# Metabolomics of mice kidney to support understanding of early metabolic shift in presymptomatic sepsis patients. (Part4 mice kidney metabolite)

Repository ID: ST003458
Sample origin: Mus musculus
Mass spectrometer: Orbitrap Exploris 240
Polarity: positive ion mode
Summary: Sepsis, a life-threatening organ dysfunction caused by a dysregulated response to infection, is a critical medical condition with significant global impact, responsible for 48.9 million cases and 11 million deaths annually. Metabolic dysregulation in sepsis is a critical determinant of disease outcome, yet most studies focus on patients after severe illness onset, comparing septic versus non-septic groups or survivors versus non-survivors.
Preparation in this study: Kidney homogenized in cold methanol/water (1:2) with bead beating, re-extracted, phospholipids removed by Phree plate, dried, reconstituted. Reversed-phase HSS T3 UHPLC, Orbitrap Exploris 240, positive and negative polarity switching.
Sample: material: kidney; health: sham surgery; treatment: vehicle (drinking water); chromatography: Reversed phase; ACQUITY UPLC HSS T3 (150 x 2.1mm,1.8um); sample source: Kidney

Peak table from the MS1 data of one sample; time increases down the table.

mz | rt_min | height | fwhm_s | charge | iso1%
503.794 | 5.99 | 2.9e5 | 2 | - | -
436.782 | 5.99 | 2.9e5 | 3 | - | -
225.121 | 6.00 | 2.6e6 | 3 | - | -
462.238 | 6.00 | 1.5e6 | 3 | - | -
580.620 | 6.00 | 1.3e6 | 3 | 3 | 85
405.271 | 6.00 | 1.1e6 | 3 | - | -
166.086 | 6.00 | 8.8e5 | 3 | - | -
256.175 | 6.00 | 6.1e5 | 3 | - | -
133.086 | 6.00 | 5.2e5 | 3 | - | -
870.427 | 6.00 | 4.3e5 | 3 | 2 | 73
574.309 | 6.00 | 3.8e5 | 3 | 2 | 62
215.139 | 6.00 | 3.2e5 | 3 | - | -
364.755 | 6.01 | 1.0e6 | 3 | 2 | 42
267.134 | 6.01 | 8.8e5 | 3 | - | -
423.222 | 6.01 | 6.5e5 | 3 | 2 | 40
661.878 | 6.01 | 6.2e5 | 3 | 2 | 74
538.810 | 6.01 | 6.2e5 | 2 | 2 | 65
476.624 | 6.01 | 6.0e5 | 3 | 3 | 60
359.229 | 6.01 | 4.8e5 | 3 | - | -
714.433 | 6.01 | 4.7e5 | 3 | 2 | 86
446.243 | 6.01 | 4.4e5 | 3 | - | -
274.212 | 6.01 | 4.2e5 | 3 | - | -
251.106 | 6.01 | 3.6e5 | 3 | - | -
475.265 | 6.02 | 1.9e6 | 3 | 2 | 52
219.134 | 6.02 | 9.6e5 | 3 | - | -
178.134 | 6.02 | 7.0e5 | 3 | - | -
269.111 | 6.02 | 5.9e5 | 3 | - | -
317.179 | 6.02 | 5.1e5 | 3 | 3 | 43
354.706 | 6.02 | 4.8e5 | 3 | - | -
229.118 | 6.02 | 4.8e5 | 3 | - | -
575.298 | 6.02 | 4.3e5 | 2 | - | -
526.361 | 6.02 | 4.1e5 | 7 | 2 | 59
201.123 | 6.02 | 3.4e5 | 3 | - | -
653.796 | 6.04 | 2.5e6 | 3 | 2 | 64
423.258 | 6.04 | 1.4e6 | 3 | 2 | 39
302.207 | 6.04 | 8.0e5 | 3 | 1 | 14
484.282 | 6.04 | 7.7e5 | 3 | 2 | 57
436.200 | 6.04 | 6.1e5 | 3 | 3 | 69
694.734 | 6.04 | 4.3e5 | 3 | 3 | 113
351.243 | 6.04 | 4.0e5 | 3 | 3 | 72
296.158 | 6.04 | 3.8e5 | 3 | - | -
677.012 | 6.04 | 3.7e5 | 3 | 3 | 91
717.378 | 6.04 | 3.6e5 | 3 | - | -
455.741 | 6.04 | 3.5e5 | 3 | 2 | 47
581.870 | 6.04 | 3.1e5 | 3 | 2 | 76
274.176 | 6.05 | 2.4e6 | 3 | 1 | 14
302.166 | 6.05 | 2.0e6 | 3 | 2 | 30
650.368 | 6.05 | 1.7e6 | 3 | 2 | 77
373.245 | 6.05 | 1.6e6 | 3 | 1 | 17
433.914 | 6.05 | 1.5e6 | 3 | 3 | 86
603.326 | 6.05 | 1.3e6 | 3 | - | -
636.891 | 6.05 | 7.1e5 | 3 | 2 | 60
313.186 | 6.05 | 3.9e5 | 5 | - | -
257.093 | 6.06 | 1.6e6 | 3 | - | -
451.267 | 6.06 | 9.2e5 | 3 | - | -
218.085 | 6.06 | 6.3e5 | 3 | - | -
421.219 | 6.06 | 5.5e5 | 3 | - | -
292.133 | 6.06 | 5.0e5 | 3 | - | -
690.294 | 6.06 | 4.7e5 | 3 | - | -
596.775 | 6.06 | 4.7e5 | 3 | 2 | 69
189.106 | 6.06 | 3.7e5 | 3 | - | -
553.298 | 6.06 | 3.6e5 | 3 | 2 | 76
581.844 | 6.06 | 3.5e5 | 3 | - | -
570.348 | 6.06 | 3.3e5 | 3 | - | -
388.232 | 6.06 | 3.3e5 | 2 | 3 | 69
395.227 | 6.06 | 3.3e5 | 3 | - | -
456.767 | 6.06 | 3.1e5 | 3 | - | -
398.738 | 6.06 | 2.9e5 | 3 | - | -
617.554 | 6.07 | 3.9e6 | 3 | - | -
617.304 | 6.07 | 3.2e6 | 3 | 2 | 88
586.772 | 6.07 | 2.5e6 | 3 | 2 | 60
275.100 | 6.07 | 2.1e6 | 3 | - | -
618.056 | 6.07 | 1.3e6 | 3 | - | -
260.161 | 6.07 | 9.2e5 | 3 | - | -
502.786 | 6.07 | 8.3e5 | 3 | 2 | 46
643.338 | 6.07 | 6.2e5 | 2 | - | -
536.828 | 6.07 | 6.1e5 | 3 | - | -
840.708 | 6.07 | 5.1e5 | 3 | 3 | 113
116.071 | 6.07 | 4.8e5 | 17 | - | -
494.245 | 6.07 | 4.5e5 | 3 | - | -
317.147 | 6.07 | 4.1e5 | 3 | - | -
494.044 | 6.07 | 4.0e5 | 2 | - | -
135.102 | 6.07 | 4.0e5 | 7 | - | -
619.300 | 6.07 | 3.9e5 | 3 | - | -
830.063 | 6.07 | 3.8e5 | 3 | - | -
117.091 | 6.07 | 3.5e5 | 6 | - | -
242.150 | 6.07 | 3.2e5 | 3 | - | -
453.258 | 6.07 | 3.2e5 | 3 | - | -
606.877 | 6.08 | 2.5e6 | 3 | 2 | 71
803.729 | 6.08 | 2.3e6 | 3 | 3 | 122
492.262 | 6.08 | 2.0e6 | 3 | 2 | 47
491.259 | 6.08 | 1.8e6 | 3 | - | -
244.154 | 6.08 | 1.2e6 | 3 | - | -
603.299 | 6.08 | 1.0e6 | 3 | - | -
404.921 | 6.08 | 7.9e5 | 3 | 3 | 69
603.048 | 6.08 | 7.4e5 | 3 | 2 | 90
700.066 | 6.08 | 6.3e5 | 3 | 3 | 132
637.313 | 6.08 | 4.9e5 | 3 | 2 | 58
605.693 | 6.08 | 4.6e5 | 3 | 3 | 74
648.014 | 6.08 | 3.0e5 | 3 | - | -
302.219 | 6.09 | 2.7e6 | 3 | - | -
300.199 | 6.09 | 2.0e6 | 4 | 2 | 30
511.250 | 6.09 | 1.8e6 | 3 | 2 | 53
302.111 | 6.09 | 1.7e6 | 3 | - | -
447.738 | 6.09 | 1.3e6 | 3 | 2 | 39
574.831 | 6.09 | 1.2e6 | 3 | 2 | 68
386.720 | 6.09 | 6.7e5 | 3 | 2 | 41
263.103 | 6.09 | 6.5e5 | 3 | - | -
656.391 | 6.09 | 5.9e5 | 3 | 2 | 80
371.229 | 6.09 | 5.4e5 | 3 | - | -
336.159 | 6.09 | 5.2e5 | 3 | - | -
527.218 | 6.09 | 4.4e5 | 3 | 1 | 23
361.208 | 6.09 | 3.2e5 | 3 | - | -
533.762 | 6.09 | 2.9e5 | 3 | - | -
571.286 | 6.10 | 1.9e6 | 3 | 2 | 53
599.391 | 6.10 | 1.8e6 | 4 | 1 | 41
584.304 | 6.10 | 1.7e6 | 3 | 1 | 28
609.848 | 6.10 | 7.7e5 | 3 | 2 | 67
614.342 | 6.10 | 6.7e5 | 3 | 3 | 93
463.751 | 6.10 | 5.7e5 | 3 | - | -
304.187 | 6.10 | 4.9e5 | 3 | - | -
377.186 | 6.10 | 4.8e5 | 3 | - | -
378.202 | 6.10 | 4.1e5 | 6 | - | -
430.266 | 6.10 | 3.2e5 | 3 | - | -
407.265 | 6.10 | 3.0e5 | 3 | - | -
686.346 | 6.10 | 3.0e5 | 4 | - | -
354.200 | 6.11 | 3.5e6 | 3 | 1 | 16
213.160 | 6.11 | 3.5e6 | 3 | 1 | 10
586.339 | 6.11 | 3.5e6 | 3 | 2 | 68
461.334 | 6.11 | 3.4e6 | 3 | 1 | 26
562.381 | 6.11 | 2.8e6 | 3 | - | -
253.152 | 6.11 | 2.7e6 | 6 | 1 | 11
294.145 | 6.11 | 2.2e6 | 3 | - | -
314.208 | 6.11 | 1.1e6 | 3 | - | -
663.429 | 6.11 | 1.0e6 | 3 | - | -
483.316 | 6.11 | 9.7e5 | 3 | 1 | 28
391.228 | 6.11 | 9.3e5 | 3 | 3 | 68
185.165 | 6.11 | 6.8e5 | 3 | - | -
630.863 | 6.11 | 5.6e5 | 3 | 2 | 76
532.255 | 6.11 | 4.9e5 | 4 | - | -
690.384 | 6.11 | 4.7e5 | 4 | - | -
700.691 | 6.11 | 4.5e5 | 3 | 3 | 100
584.362 | 6.11 | 4.4e5 | 3 | - | -
656.337 | 6.11 | 3.8e5 | 3 | - | -
388.254 | 6.11 | 3.5e5 | 3 | - | -
277.118 | 6.11 | 3.4e5 | 3 | - | -
370.174 | 6.11 | 3.4e5 | 3 | - | -
316.127 | 6.11 | 3.3e5 | 3 | - | -
320.164 | 6.11 | 2.9e5 | 3 | - | -
687.348 | 6.11 | 2.8e5 | 3 | - | -
86.096 | 6.12 | 3.2e6 | 4 | 1 | 7
676.358 | 6.12 | 2.5e6 | 3 | 2 | 79
502.290 | 6.12 | 1.5e6 | 3 | 2 | 54
601.331 | 6.12 | 1.2e6 | 3 | 2 | 62
359.265 | 6.12 | 1.1e6 | 3 | - | -
261.144 | 6.12 | 4.3e5 | 3 | - | -
433.302 | 6.12 | 3.9e5 | 4 | - | -
643.365 | 6.12 | 3.7e5 | 3 | - | -
222.149 | 6.12 | 3.2e5 | 3 | - | -
269.126 | 6.12 | 3.0e5 | 5 | - | -
520.335 | 6.13 | 1.9e6 | 3 | 1 | 30
159.076 | 6.13 | 1.4e6 | 3 | - | -
146.118 | 6.13 | 1.3e6 | 3 | - | -
507.309 | 6.13 | 1.0e6 | 3 | 2 | 54
223.108 | 6.13 | 8.9e5 | 3 | - | -
401.251 | 6.13 | 8.7e5 | 3 | - | -
393.221 | 6.13 | 8.6e5 | 3 | 2 | 39
551.773 | 6.13 | 6.9e5 | 3 | 2 | 56
132.102 | 6.13 | 6.9e5 | 4 | - | -
370.159 | 6.13 | 6.8e5 | 3 | - | -
531.256 | 6.13 | 6.5e5 | 3 | - | -
217.082 | 6.13 | 5.3e5 | 3 | - | -
670.354 | 6.13 | 5.2e5 | 3 | 3 | 73
225.121 | 6.13 | 4.9e5 | 5 | - | -
328.127 | 6.13 | 4.4e5 | 3 | - | -
219.134 | 6.13 | 4.1e5 | 3 | - | -
331.198 | 6.13 | 4.0e5 | 3 | - | -
887.190 | 6.13 | 3.4e5 | 2 | - | -
665.142 | 6.13 | 3.2e5 | 3 | - | -
159.065 | 6.15 | 2.9e6 | 4 | 1 | 7
474.293 | 6.15 | 2.7e6 | 3 | - | -
830.194 | 6.15 | 1.9e6 | 3 | - | -
829.994 | 6.15 | 1.4e6 | 3 | - | -
830.394 | 6.15 | 1.3e6 | 3 | - | -
640.840 | 6.15 | 1.2e6 | 3 | 2 | 65
203.139 | 6.15 | 1.2e6 | 3 | - | -
830.594 | 6.15 | 1.0e6 | 3 | - | -
276.134 | 6.15 | 1.0e6 | 3 | - | -
556.831 | 6.15 | 1.0e6 | 3 | 2 | 62
507.244 | 6.15 | 7.3e5 | 5 | - | -
283.176 | 6.15 | 7.1e5 | 3 | - | -
829.792 | 6.15 | 6.6e5 | 3 | - | -
751.755 | 6.15 | 5.9e5 | 2 | - | -
629.335 | 6.15 | 5.2e5 | 3 | - | -
563.796 | 6.15 | 4.0e5 | 3 | 2 | 54
314.181 | 6.15 | 3.9e5 | 3 | - | -
585.588 | 6.16 | 2.6e6 | 3 | 3 | 81
585.292 | 6.16 | 2.1e6 | 3 | 3 | 90
227.079 | 6.16 | 1.5e6 | 3 | - | -
262.119 | 6.16 | 1.5e6 | 3 | - | -
877.878 | 6.16 | 1.5e6 | 3 | 2 | 85
146.060 | 6.16 | 1.4e6 | 3 | - | -
602.334 | 6.16 | 1.0e6 | 3 | 2 | 63
698.731 | 6.16 | 8.4e5 | 3 | 3 | 122
677.390 | 6.16 | 8.4e5 | 3 | 3 | 135
387.296 | 6.16 | 8.2e5 | 3 | - | -
508.276 | 6.16 | 7.3e5 | 3 | - | -
632.398 | 6.16 | 6.8e5 | 3 | - | -
487.240 | 6.16 | 6.6e5 | 3 | - | -
877.437 | 6.16 | 6.5e5 | 3 | 2 | 95
352.187 | 6.16 | 6.5e5 | 3 | - | -
417.235 | 6.16 | 5.9e5 | 3 | - | -
690.888 | 6.16 | 5.7e5 | 3 | - | -
508.544 | 6.16 | 4.8e5 | 2 | - | -
305.022 | 6.16 | 4.7e5 | 3 | - | -
557.294 | 6.16 | 4.7e5 | 3 | - | -
159.092 | 6.16 | 4.5e5 | 2 | - | -
245.092 | 6.16 | 4.4e5 | 3 | - | -
690.638 | 6.16 | 3.9e5 | 3 | - | -
622.331 | 6.16 | 3.6e5 | 5 | 3 | 115
130.086 | 6.16 | 3.6e5 | 3 | - | -
661.336 | 6.16 | 3.3e5 | 3 | - | -
752.089 | 6.16 | 3.2e5 | 3 | - | -
387.272 | 6.17 | 3.6e6 | 3 | 1 | 19
295.165 | 6.17 | 2.6e6 | 3 | 1 | 18
644.336 | 6.17 | 2.3e6 | 3 | 1 | 35
368.229 | 6.17 | 1.3e6 | 3 | - | -
671.350 | 6.17 | 9.4e5 | 3 | 1 | 35
328.732 | 6.17 | 7.5e5 | 2 | - | -
752.892 | 6.17 | 6.2e5 | 3 | 2 | 67
538.771 | 6.17 | 5.7e5 | 3 | - | -
535.796 | 6.17 | 5.3e5 | 3 | - | -
514.316 | 6.17 | 5.3e5 | 3 | - | -
668.896 | 6.17 | 5.2e5 | 2 | - | -
72.081 | 6.17 | 4.6e5 | 3 | - | -
668.646 | 6.17 | 4.2e5 | 3 | 2 | 59
241.658 | 6.17 | 3.1e5 | 3 | - | -
713.841 | 6.17 | 3.0e5 | 3 | - | -
199.058 | 6.17 | 3.0e5 | 5 | - | -
621.058 | 6.18 | 3.5e6 | 3 | 2 | 46
247.165 | 6.18 | 3.2e6 | 3 | - | -
620.807 | 6.18 | 2.7e6 | 3 | 2 | 112
450.287 | 6.18 | 1.3e6 | 2 | - | -
577.320 | 6.18 | 1.0e6 | 3 | 1 | 31
574.617 | 6.18 | 8.8e5 | 3 | 3 | 92
336.179 | 6.18 | 8.5e5 | 3 | - | -
575.768 | 6.18 | 7.9e5 | 3 | 2 | 64
269.147 | 6.18 | 4.5e5 | 2 | - | -
835.069 | 6.18 | 4.4e5 | 3 | - | -
415.748 | 6.18 | 4.2e5 | 2 | - | -
708.077 | 6.18 | 4.0e5 | 3 | 3 | 101
400.735 | 6.18 | 3.2e5 | 3 | - | -
599.301 | 6.18 | 2.9e5 | 3 | - | -
117.055 | 6.19 | 1.1e6 | 4 | - | -
541.650 | 6.19 | 7.4e5 | 2 | 3 | 67
786.980 | 6.19 | 7.0e5 | 2 | - | -
382.161 | 6.19 | 6.8e5 | 3 | - | -
786.780 | 6.19 | 5.7e5 | 3 | - | -
786.579 | 6.19 | 4.8e5 | 3 | - | -
820.773 | 6.19 | 4.3e5 | 3 | - | -
534.958 | 6.19 | 3.2e5 | 5 | - | -
787.180 | 6.19 | 3.1e5 | 3 | - | -
432.245 | 6.19 | 3.1e5 | 3 | - | -
615.829 | 6.19 | 3.0e5 | 3 | - | -
166.086 | 6.20 | 2.6e6 | 3 | 1 | 10
337.685 | 6.20 | 2.1e6 | 3 | 2 | 30
555.243 | 6.20 | 1.5e6 | 3 | - | -
259.105 | 6.20 | 1.4e6 | 4 | - | -
674.363 | 6.20 | 1.2e6 | 2 | 1 | 37
249.123 | 6.20 | 1.1e6 | 3 | - | -
305.090 | 6.20 | 8.0e5 | 2 | - | -
732.373 | 6.20 | 6.3e5 | 3 | - | -
401.203 | 6.20 | 5.9e5 | 3 | - | -
439.267 | 6.20 | 4.9e5 | 3 | - | -
367.059 | 6.20 | 4.3e5 | 3 | - | -
382.226 | 6.20 | 4.2e5 | 3 | - | -
854.433 | 6.20 | 4.1e5 | 3 | - | -
74.060 | 6.20 | 4.1e5 | 4 | - | -
488.585 | 6.20 | 3.4e5 | 3 | - | -
313.122 | 6.20 | 3.2e5 | 4 | - | -
326.169 | 6.20 | 3.2e5 | 4 | - | -
120.081 | 6.20 | 2.8e5 | 3 | - | -
772.866 | 6.21 | 2.6e6 | 3 | 2 | 78
704.823 | 6.21 | 1.3e6 | 3 | 2 | 89
243.134 | 6.21 | 1.1e6 | 3 | - | -
379.877 | 6.21 | 9.7e5 | 3 | 3 | 75
516.304 | 6.21 | 9.1e5 | 3 | 2 | 54
720.791 | 6.21 | 9.0e5 | 3 | - | -
621.766 | 6.21 | 7.4e5 | 4 | 2 | 75
261.144 | 6.21 | 7.1e5 | 3 | - | -
594.846 | 6.21 | 5.7e5 | 3 | 2 | 54
77.093 | 6.21 | 5.1e5 | 3 | - | -
735.403 | 6.21 | 4.4e5 | 3 | 2 | 52
373.245 | 6.21 | 3.7e5 | 3 | - | -
580.305 | 6.21 | 3.6e5 | 3 | - | -
599.391 | 6.22 | 2.5e6 | 3 | 1 | 33
515.580 | 6.22 | 2.3e6 | 3 | 3 | 76
233.150 | 6.22 | 1.9e6 | 3 | - | -
359.240 | 6.22 | 1.7e6 | 3 | - | -
593.344 | 6.22 | 8.1e5 | 3 | 3 | 97
658.313 | 6.22 | 7.9e5 | 3 | 2 | 67
824.476 | 6.22 | 7.0e5 | 3 | 2 | 94
584.377 | 6.22 | 6.9e5 | 3 | - | -
559.320 | 6.22 | 6.3e5 | 3 | - | -
534.287 | 6.22 | 6.1e5 | 5 | 3 | 104
800.932 | 6.22 | 5.7e5 | 3 | 2 | 79
470.218 | 6.22 | 5.4e5 | 3 | - | -
583.641 | 6.22 | 5.3e5 | 3 | 3 | 127
607.676 | 6.22 | 4.7e5 | 3 | - | -
371.229 | 6.22 | 4.3e5 | 3 | - | -
394.197 | 6.22 | 3.7e5 | 3 | - | -
612.352 | 6.22 | 3.6e5 | 3 | 3 | 111
618.856 | 6.22 | 3.0e5 | 3 | - | -
509.794 | 6.23 | 2.2e6 | 3 | 2 | 61
389.240 | 6.23 | 2.0e6 | 3 | 1 | 19
632.858 | 6.23 | 1.9e6 | 3 | 2 | 39
843.142 | 6.23 | 1.9e6 | 3 | 3 | 141
549.986 | 6.23 | 1.8e6 | 3 | 3 | 87
415.261 | 6.23 | 1.7e6 | 3 | 2 | 39
647.398 | 6.23 | 1.6e6 | 3 | 3 | 105
411.222 | 6.23 | 1.4e6 | 3 | 1 | 19
632.608 | 6.23 | 1.4e6 | 3 | 2 | 125
743.181 | 6.23 | 7.5e5 | 2 | - | -
308.197 | 6.23 | 6.8e5 | 3 | - | -
360.202 | 6.23 | 6.6e5 | 3 | - | -
576.318 | 6.23 | 5.8e5 | 3 | - | -
743.431 | 6.23 | 5.4e5 | 3 | - | -
520.785 | 6.23 | 5.0e5 | 3 | - | -
439.210 | 6.23 | 4.7e5 | 3 | - | -
706.392 | 6.23 | 3.9e5 | 3 | - | -
147.076 | 6.24 | 2.0e6 | 3 | - | -
434.207 | 6.24 | 1.5e6 | 3 | - | -
324.156 | 6.24 | 1.3e6 | 3 | 1 | 19
288.155 | 6.24 | 1.2e6 | 3 | - | -
310.137 | 6.24 | 1.2e6 | 3 | - | -
617.341 | 6.24 | 8.4e5 | 3 | - | -
312.153 | 6.24 | 7.5e5 | 3 | - | -
346.137 | 6.24 | 7.4e5 | 3 | - | -
387.297 | 6.24 | 7.2e5 | 4 | - | -
290.171 | 6.24 | 7.0e5 | 3 | - | -
309.174 | 6.24 | 6.6e5 | 3 | - | -
471.263 | 6.24 | 5.4e5 | 3 | - | -
304.187 | 6.24 | 4.6e5 | 5 | - | -
607.865 | 6.24 | 4.1e5 | 3 | - | -
756.335 | 6.24 | 3.3e5 | 3 | - | -
580.807 | 6.26 | 3.8e6 | 3 | 2 | 66
277.118 | 6.26 | 3.5e6 | 3 | - | -
295.129 | 6.26 | 3.3e6 | 3 | 1 | 14
263.141 | 6.26 | 3.0e6 | 4 | - | -
314.208 | 6.26 | 2.3e6 | 3 | 1 | 13
658.177 | 6.26 | 1.3e6 | 3 | - | -
657.976 | 6.26 | 1.3e6 | 3 | - | -
658.377 | 6.26 | 1.0e6 | 3 | - | -
822.469 | 6.26 | 9.5e5 | 3 | - | -
822.218 | 6.26 | 8.9e5 | 3 | 2 | 78
602.315 | 6.26 | 8.3e5 | 3 | - | -
614.797 | 6.26 | 7.3e5 | 3 | 2 | 58
657.776 | 6.26 | 6.5e5 | 3 | - | -
69.045 | 6.26 | 6.4e5 | 100 | - | -
410.200 | 6.26 | 6.3e5 | 3 | 3 | 46
821.967 | 6.26 | 5.8e5 | 3 | - | -
785.415 | 6.26 | 4.2e5 | 3 | - | -
654.375 | 6.26 | 3.5e5 | 3 | - | -
332.182 | 6.26 | 3.1e5 | 5 | - | -
604.831 | 6.27 | 1.5e6 | 3 | 2 | 62
413.201 | 6.27 | 1.5e6 | 3 | - | -
239.137 | 6.27 | 1.5e6 | 3 | - | -
274.176 | 6.27 | 1.4e6 | 3 | 1 | 13
681.353 | 6.27 | 1.4e6 | 3 | 2 | 85
508.272 | 6.27 | 1.2e6 | 3 | 3 | 82
363.243 | 6.27 | 1.1e6 | 3 | 2 | 37
454.571 | 6.27 | 1.1e6 | 3 | 3 | 69
296.158 | 6.27 | 1.0e6 | 3 | - | -
391.219 | 6.27 | 9.1e5 | 3 | - | -
787.431 | 6.27 | 8.3e5 | 3 | - | -
607.273 | 6.27 | 8.1e5 | 3 | - | -
185.128 | 6.27 | 7.7e5 | 3 | - | -
530.294 | 6.27 | 5.9e5 | 3 | - | -
422.222 | 6.27 | 4.3e5 | 3 | - | -
515.794 | 6.27 | 4.1e5 | 3 | - | -
762.406 | 6.27 | 3.8e5 | 3 | - | -
366.166 | 6.27 | 3.4e5 | 3 | - | -
553.280 | 6.28 | 3.5e6 | 3 | 3 | 85
520.252 | 6.28 | 1.8e6 | 3 | 3 | 80
829.416 | 6.28 | 1.5e6 | 3 | 2 | 83
779.874 | 6.28 | 1.1e6 | 3 | 2 | 87
501.746 | 6.28 | 6.9e5 | 3 | 2 | 59
707.868 | 6.28 | 5.9e5 | 3 | 2 | 82
318.185 | 6.28 | 5.7e5 | 3 | - | -
560.609 | 6.28 | 4.0e5 | 3 | 3 | 73
557.245 | 6.28 | 3.9e5 | 3 | - | -
209.138 | 6.28 | 3.8e5 | 3 | - | -
577.333 | 6.28 | 3.3e5 | 3 | - | -
281.113 | 6.29 | 2.1e6 | 3 | - | -
805.908 | 6.29 | 7.5e5 | 3 | 2 | 82
573.817 | 6.29 | 6.0e5 | 3 | - | -
264.054 | 6.29 | 4.5e5 | 3 | - | -
502.324 | 6.29 | 4.2e5 | 3 | - | -
657.285 | 6.29 | 3.4e5 | 3 | - | -
632.306 | 6.29 | 3.3e5 | 3 | 2 | 75
